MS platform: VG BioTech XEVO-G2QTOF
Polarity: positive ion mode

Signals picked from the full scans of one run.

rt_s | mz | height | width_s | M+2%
7 | 97.966 | 7.9e1 | 3 | -
7 | 97.971 | 6.4e1 | 3 | -
23 | 141.961 | 4.5e1 | 6 | -
30 | 97.967 | 8.1e1 | 5 | -
37 | 97.966 | 9.5e1 | 5 | -
53 | 130.047 | 4.7e2 | 2 | -
57 | 84.044 | 6.3e2 | 3 | -
67 | 84.044 | 6.8e1 | 4 | -
70 | 128.107 | 4.4e1 | 4 | -
72 | 70.065 | 3.9e1 | 1 | -
80 | 82.027 | 2.7e2 | 4 | -
80 | 100.039 | 1.6e2 | 5 | -
82 | 82.029 | 3.4e2 | 4 | -
86 | 84.044 | 2.8e2 | 4 | -
106 | 103.058 | 5.3e1 | 2 | -
107 | 121.064 | 1.6e3 | 2 | -
107 | 77.038 | 1.1e2 | 2 | -
107 | 93.070 | 2.9e2 | 2 | -
109 | 138.091 | 9.0e1 | 2 | -
110 | 91.053 | 4.9e1 | 4 | -
116 | 83.013 | 1.0e2 | 4 | -
117 | 142.121 | 7.5e1 | 2 | -
123 | 151.075 | 5.5e2 | 4 | -
123 | 119.049 | 1.0e2 | 4 | -
123 | 91.053 | 4.4e1 | 4 | -
125 | 152.081 | 5.8e1 | 2 | -
137 | 120.080 | 3.5e2 | 4 | -
161 | 117.033 | 1.3e2 | 2 | -
162 | 164.042 | 2.9e2 | 3 | -
162 | 146.027 | 4.7e1 | 3 | -
167 | 103.053 | 1.2e2 | 2 | -
169 | 135.080 | 2.8e3 | 5 | -
169 | 152.110 | 7.3e1 | 3 | -
170 | 79.055 | 8.2e1 | 4 | -
170 | 152.104 | 7.7e1 | 3 | -
171 | 120.055 | 1.3e2 | 2 | -
171 | 136.087 | 1.7e2 | 4 | -
176 | 303.051 | 6.2e2 | 3 | -
176 | 304.044 | 4.5e1 | 2 | -
185 | 163.038 | 5.8e3 | 3 | -
185 | 135.043 | 3.5e2 | 2 | -
188 | 89.040 | 1.0e2 | 4 | -
227 | 163.054 | 4.7e1 | 7 | -
235 | 303.050 | 1.2e3 | 3 | -
251 | 288.055 | 3.6e2 | 3 | -
252 | 153.013 | 1.3e2 | 3 | -
252 | 121.025 | 9.0e1 | 3 | -
263 | 585.225 | 7.4e1 | 3 | -
277 | 171.080 | 2.2e2 | 3 | -
277 | 169.083 | 1.6e2 | 5 | -
277 | 123.077 | 1.0e2 | 3 | -
278 | 590.279 | 2.4e3 | 4 | -
279 | 263.136 | 5.3e1 | 4 | -
279 | 572.274 | 1.8e2 | 6 | -
290 | 157.102 | 5.1e1 | 8 | -
300 | 420.186 | 5.4e2 | 3 | -
300 | 122.026 | 3.0e2 | 3 | -
308 | 441.303 | 1.7e2 | 4 | -
308 | 171.116 | 6.4e1 | 1 | -
309 | 423.284 | 9.9e1 | 3 | -
309 | 253.194 | 1.8e2 | 3 | -
320 | 197.127 | 2.7e1 | 7 | -
324 | 123.078 | 1.7e2 | 4 | -
324 | 449.249 | 1.4e2 | 8 | -
324 | 450.227 | 9.2e1 | 15 | -
326 | 503.262 | 1.2e3 | 4 | -
326 | 467.245 | 4.4e2 | 6 | -
326 | 565.222 | 1.5e2 | 5 | -
328 | 169.085 | 1.7e3 | 14 | -
328 | 486.254 | 1.7e2 | 11 | -
329 | 584.228 | 3.8e2 | 11 | -
329 | 449.229 | 3.6e2 | 9 | -
329 | 191.104 | 3.8e1 | 14 | -
330 | 123.080 | 2.7e2 | 11 | -
330 | 584.213 | 2.6e2 | 15 | -
331 | 125.096 | 1.7e2 | 9 | -
332 | 467.232 | 8.7e1 | 4 | -
332 | 153.090 | 8.6e1 | 7 | -
332 | 151.075 | 4.6e1 | 9 | -
333 | 583.221 | 7.5e2 | 5 | -
333 | 299.163 | 1.1e2 | 7 | -
333 | 126.098 | 6.0e1 | 7 | -
334 | 467.248 | 2.0e2 | 5 | -
334 | 125.058 | 9.8e1 | 5 | -
336 | 281.154 | 5.9e1 | 9 | -
340 | 123.075 | 8.5e1 | 5 | -
351 | 123.079 | 2.7e2 | 12 | -
362 | 123.081 | 1.9e2 | 5 | -
362 | 169.086 | 1.3e3 | 5 | -
362 | 485.254 | 1.2e3 | 4 | -
363 | 487.256 | 7.9e1 | 6 | -
402 | 169.089 | 1.8e2 | 4 | -
403 | 423.290 | 1.1e3 | 5 | -
403 | 169.084 | 2.4e2 | 3 | -
403 | 255.211 | 2.3e2 | 3 | -
403 | 690.357 | 1.3e2 | 2 | -
404 | 423.286 | 1.2e3 | 4 | -
404 | 405.271 | 1.8e2 | 3 | -
404 | 255.201 | 6.9e1 | 3 | -
412 | 469.258 | 6.4e3 | 4 | -
412 | 283.169 | 3.8e3 | 5 | -
412 | 169.085 | 3.0e3 | 6 | -
412 | 433.238 | 2.5e3 | 6 | -
412 | 451.246 | 1.4e3 | 3 | -
412 | 173.100 | 1.0e2 | 3 | -
412 | 397.208 | 9.7e1 | 5 | -
412 | 211.109 | 5.7e1 | 6 | -
413 | 266.164 | 1.6e2 | 6 | -
413 | 125.059 | 7.6e1 | 4 | -
413 | 157.099 | 2.7e1 | 8 | -
414 | 123.078 | 4.2e2 | 4 | -
414 | 434.232 | 1.5e2 | 5 | -
414 | 237.126 | 1.4e2 | 4 | -
414 | 264.150 | 7.5e1 | 5 | -
416 | 170.085 | 7.9e1 | 7 | -
416 | 209.096 | 5.5e1 | 7 | -
417 | 125.097 | 1.2e2 | 7 | -
417 | 125.089 | 4.9e1 | 7 | -
418 | 451.239 | 4.7e1 | 3 | -
435 | 281.146 | 4.9e1 | 4 | -
478 | 169.081 | 3.9e1 | 4 | -
522 | 184.068 | 4.3e1 | 8 | -
522 | 518.334 | 8.1e1 | 8 | -
551 | 354.274 | 9.6e1 | 2 | -
559 | 520.332 | 2.3e2 | 3 | -
560 | 184.072 | 1.5e2 | 3 | -
560 | 104.108 | 3.7e1 | 3 | -
561 | 520.349 | 1.6e2 | 4 | -
594 | 184.073 | 3.0e2 | 33 | -
595 | 522.363 | 9.6e1 | 3 | -
666 | 622.276 | 3.4e3 | 6 | -
667 | 591.258 | 1.1e3 | 2 | -
668 | 561.252 | 1.4e3 | 4 | -
669 | 475.220 | 8.3e1 | 6 | -
670 | 593.275 | 3.1e4 | 2 | -
670 | 533.255 | 3.9e3 | 3 | -
670 | 592.267 | 1.2e3 | 6 | -
670 | 487.246 | 1.2e2 | 3 | -
671 | 550.255 | 1.3e2 | 3 | -
673 | 624.292 | 2.1e3 | 6 | -
673 | 559.230 | 3.0e2 | 3 | -
673 | 503.241 | 1.3e2 | 5 | -
673 | 591.267 | 3.5e2 | 6 | -
673 | 485.234 | 1.4e2 | 4 | -
673 | 623.232 | 7.9e1 | 5 | -
675 | 593.247 | 3.4e1 | 3 | -
684 | 548.274 | 2.5e3 | 4 | -
684 | 460.220 | 5.4e2 | 4 | -
704 | 226.181 | 3.7e1 | 12 | -
727 | 124.111 | 1.7e2 | 6 | -
736 | 124.113 | 9.5e1 | 8 | -
744 | 124.110 | 7.0e1 | 9 | -
755 | 224.169 | 1.3e2 | 8 | -
761 | 124.111 | 9.6e1 | 7 | -
805 | 141.958 | 9.5e1 | 4 | -
818 | 97.968 | 2.0e2 | 2 | -
822 | 141.959 | 1.3e2 | 5 | -
826 | 97.970 | 1.7e2 | 2 | -
826 | 141.953 | 7.9e1 | 4 | -
830 | 100.929 | 3.8e1 | 7 | -
831 | 97.967 | 2.0e2 | 7 | -
831 | 141.955 | 1.3e2 | 4 | -
832 | 141.961 | 1.0e2 | 5 | -
838 | 141.959 | 7.5e1 | 2 | -
843 | 97.974 | 3.7e1 | 4 | -
843 | 141.956 | 9.8e1 | 3 | -
844 | 97.969 | 1.6e2 | 4 | -
848 | 97.967 | 1.5e2 | 2 | -
850 | 97.970 | 5.9e1 | 4 | -
853 | 141.955 | 7.3e1 | 2 | -
855 | 97.965 | 1.0e2 | 4 | -
860 | 97.968 | 1.8e2 | 3 | -
866 | 141.956 | 3.8e1 | 2 | -
866 | 97.968 | 8.4e1 | 4 | -
868 | 141.960 | 5.7e1 | 3 | -
873 | 97.967 | 8.9e1 | 2 | -
875 | 141.955 | 8.0e1 | 3 | -
877 | 141.960 | 6.9e1 | 6 | -
881 | 97.968 | 1.3e2 | 7 | -
884 | 141.957 | 9.2e1 | 3 | -
886 | 97.967 | 1.5e2 | 5 | -
893 | 97.971 | 9.8e1 | 3 | -
